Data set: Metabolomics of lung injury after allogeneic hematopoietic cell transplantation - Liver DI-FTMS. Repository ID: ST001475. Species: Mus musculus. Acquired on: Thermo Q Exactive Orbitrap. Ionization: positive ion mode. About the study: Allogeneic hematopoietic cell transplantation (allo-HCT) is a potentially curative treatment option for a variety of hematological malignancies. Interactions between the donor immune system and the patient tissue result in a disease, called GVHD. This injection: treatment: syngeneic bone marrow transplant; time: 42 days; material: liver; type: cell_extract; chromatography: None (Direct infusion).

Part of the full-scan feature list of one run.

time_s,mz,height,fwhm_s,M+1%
58,822.641,1.4e6,48,-
58,946.785,9.7e5,22,-
63,787.604,1.1e7,194,-
63,886.835,1.0e7,86,-
63,799.643,1.4e6,48,-
74,902.887,1.1e6,38,-
74,933.824,6.3e5,70,-
79,792.553,1.0e6,75,-
85,824.648,1.6e6,177,-
85,946.785,1.2e6,48,-
90,790.537,1.1e6,86,-
90,816.703,6.2e5,43,-
90,856.583,5.8e5,54,-
95,900.882,1.8e6,70,75
95,919.758,5.8e5,38,-
101,871.758,2.8e6,65,-
101,917.863,2.7e6,183,-
101,774.556,7.5e5,124,-
101,871.848,7.3e5,102,-
101,805.665,6.5e5,75,-
106,800.647,1.6e6,43,-
106,822.640,1.4e6,27,-
112,786.505,5.5e5,32,-
117,926.898,5.9e5,75,-
117,937.836,5.8e5,59,-
122,809.569,7.2e5,151,-
128,946.785,1.1e6,32,-
133,905.594,6.3e5,124,-
138,300.202,1.2e6,81,-
138,344.228,1.0e6,97,-
138,906.902,6.9e5,38,-
149,834.600,7.9e6,48,-
149,917.867,2.2e6,156,-
149,796.634,2.2e6,462,81
149,900.882,1.8e6,183,-
149,799.644,1.4e6,70,-
149,770.560,1.3e6,86,-
149,902.888,1.2e6,70,-
149,946.785,1.1e6,91,-
149,870.853,6.9e5,91,-
149,681.651,6.3e5,43,-
149,737.580,5.7e5,43,-
155,807.573,1.5e7,97,-
155,761.580,1.4e7,91,-
155,886.835,1.0e7,247,-
155,912.850,3.8e6,91,-
155,801.651,1.5e6,425,-
155,790.537,1.3e6,59,-
155,951.811,9.8e5,70,-
155,744.554,7.0e5,328,-
155,796.643,6.0e5,65,-
155,850.655,5.6e5,48,-
160,792.553,1.0e6,48,-
160,847.645,6.4e5,54,-
165,910.843,3.5e6,70,-
165,854.569,6.4e5,118,-
171,834.601,7.9e6,91,-
171,871.758,2.7e6,38,-
171,842.628,1.6e6,188,-
171,799.644,1.4e6,97,-
181,822.641,1.4e6,75,-
181,704.578,6.6e5,32,-
181,933.823,6.3e5,81,-
181,849.651,5.7e5,38,-
187,885.831,9.9e6,75,-
187,906.822,4.9e6,226,-
187,841.624,2.1e6,382,-
187,846.754,2.0e6,38,-
187,792.553,9.8e5,70,-
187,919.758,6.9e5,199,-
187,935.829,6.0e5,43,-
192,846.641,7.5e5,161,-
198,790.537,8.7e5,97,-
214,807.573,1.4e7,59,-
214,902.888,1.3e6,86,-
214,922.884,1.3e6,215,-
214,928.832,7.3e5,43,-
214,742.538,5.7e5,59,-
219,800.647,1.5e6,27,-
219,868.739,6.2e5,108,-
235,951.808,8.1e5,43,-
235,825.633,6.6e5,65,-
235,791.541,6.1e5,43,-
241,946.784,1.0e6,43,-
241,676.661,5.8e5,43,-
246,792.553,9.2e5,38,-
251,786.600,1.7e7,43,-
251,770.560,1.3e6,108,-
251,805.665,6.8e5,220,-
251,520.340,5.9e5,27,-
257,951.811,8.3e5,48,-
257,429.373,7.1e5,65,-
257,879.741,5.7e5,48,-
262,195.102,6.0e5,32,-
262,810.572,5.7e5,32,-
273,786.600,1.6e7,22,-
273,834.600,7.9e6,43,-
273,871.758,2.7e6,59,-
273,822.641,1.4e6,43,-
273,809.569,6.8e5,48,-
